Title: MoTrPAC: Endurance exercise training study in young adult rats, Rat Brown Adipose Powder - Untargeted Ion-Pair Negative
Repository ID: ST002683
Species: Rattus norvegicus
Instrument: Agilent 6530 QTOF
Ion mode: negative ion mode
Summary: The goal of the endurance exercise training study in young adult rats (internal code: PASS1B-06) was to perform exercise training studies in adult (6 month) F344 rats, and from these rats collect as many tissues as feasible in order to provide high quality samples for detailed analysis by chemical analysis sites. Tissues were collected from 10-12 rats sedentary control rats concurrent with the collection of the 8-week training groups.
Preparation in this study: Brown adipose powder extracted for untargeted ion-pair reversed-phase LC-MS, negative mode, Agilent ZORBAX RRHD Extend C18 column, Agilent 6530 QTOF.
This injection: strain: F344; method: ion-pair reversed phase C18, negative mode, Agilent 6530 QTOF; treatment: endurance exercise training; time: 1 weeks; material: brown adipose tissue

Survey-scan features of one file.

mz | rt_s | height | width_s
196.953 | 358 | 2.7e3 | 6
842.737 | 360 | 1.1e4 | 6
428.849 | 360 | 8.9e3 | 10
762.733 | 360 | 6.4e3 | 6
728.795 | 360 | 5.8e3 | 6
198.920 | 360 | 5.0e3 | 7
860.708 | 360 | 4.7e3 | 5
322.827 | 360 | 4.7e3 | 6
664.756 | 360 | 4.0e3 | 6
764.730 | 360 | 3.9e3 | 7
330.874 | 360 | 3.8e3 | 7
980.667 | 360 | 3.7e3 | 6
448.817 | 360 | 3.5e3 | 7
800.003 | 360 | 3.3e3 | 9
836.098 | 360 | 3.2e3 | 6
348.844 | 360 | 2.7e3 | 8
956.677 | 360 | 2.6e3 | 7
566.779 | 360 | 2.5e3 | 7
420.805 | 360 | 2.5e3 | 5
862.708 | 360 | 2.5e3 | 5
316.830 | 360 | 2.5e3 | 8
346.297 | 360 | 2.5e3 | 5
646.783 | 361 | 9.8e3 | 8
388.066 | 361 | 6.2e3 | 5
848.752 | 361 | 4.7e3 | 6
962.695 | 361 | 4.3e3 | 7
611.145 | 361 | 3.7e3 | 25
290.089 | 361 | 3.6e3 | 7
320.827 | 361 | 3.3e3 | 5
319.828 | 361 | 2.9e3 | 6
434.865 | 363 | 9.6e3 | 9
864.718 | 363 | 7.9e3 | 7
750.777 | 363 | 7.5e3 | 8
652.800 | 363 | 6.5e3 | 8
766.743 | 363 | 4.0e3 | 9
984.677 | 363 | 2.7e3 | 4
870.735 | 363 | 2.4e3 | 4
886.700 | 363 | 2.4e3 | 6
132.900 | 364 | 9.5e3 | 14
456.011 | 364 | 8.8e3 | 15
137.892 | 364 | 6.7e3 | 13
336.887 | 364 | 4.7e3 | 12
99.926 | 364 | 4.6e3 | 15
548.808 | 364 | 4.1e3 | 13
554.823 | 364 | 3.1e3 | 9
668.767 | 364 | 3.1e3 | 8
330.870 | 365 | 3.0e3 | 8
270.797 | 366 | 3.2e3 | 13
399.948 | 367 | 1.2e4 | 13
957.969 | 367 | 4.0e3 | 23
450.831 | 367 | 2.9e3 | 11
955.972 | 368 | 1.3e4 | 20
153.869 | 370 | 6.2e3 | 12
436.943 | 370 | 5.4e3 | 15
272.793 | 370 | 2.4e3 | 12
155.865 | 371 | 3.9e3 | 15
403.944 | 372 | 2.4e3 | 12
72.943 | 373 | 1.1e4 | 16
438.941 | 373 | 4.4e3 | 12
956.975 | 373 | 2.6e3 | 21
476.958 | 375 | 4.0e3 | 8
758.969 | 375 | 3.2e3 | 6
498.940 | 375 | 2.4e3 | 9
356.999 | 377 | 8.8e3 | 7
78.959 | 377 | 3.3e3 | 7
525.071 | 377 | 2.4e3 | 5
199.001 | 377 | 2.4e3 | 7
96.970 | 378 | 9.7e3 | 5
801.063 | 378 | 8.3e3 | 6
639.011 | 378 | 7.6e3 | 9
378.981 | 378 | 6.7e3 | 8
316.980 | 378 | 6.6e3 | 6
299.006 | 378 | 4.8e3 | 4
59.014 | 378 | 4.5e3 | 5
660.992 | 378 | 4.1e3 | 6
921.021 | 378 | 2.9e3 | 7
374.992 | 378 | 2.6e3 | 8
341.024 | 379 | 4.9e3 | 4
439.096 | 379 | 2.8e3 | 5
141.016 | 379 | 2.6e3 | 5
318.979 | 379 | 2.5e3 | 7
359.027 | 380 | 4.2e3 | 3
171.027 | 380 | 3.1e3 | 3
329.016 | 380 | 3.1e3 | 4
477.033 | 382 | 3.2e3 | 12
308.038 | 382 | 3.0e3 | 9
1010.027 | 383 | 8.8e3 | 7
406.317 | 385 | 5.3e3 | 9
310.045 | 386 | 3.0e3 | 8
370.223 | 386 | 2.8e3 | 9
371.035 | 387 | 1.1e4 | 13
389.037 | 387 | 9.8e3 | 6
128.035 | 387 | 8.8e3 | 6
346.990 | 387 | 7.3e3 | 6
531.060 | 387 | 6.3e3 | 5
425.067 | 387 | 5.3e3 | 7
437.022 | 387 | 5.2e3 | 5
501.051 | 387 | 3.7e3 | 6
240.049 | 387 | 3.4e3 | 6
458.060 | 387 | 2.7e3 | 4
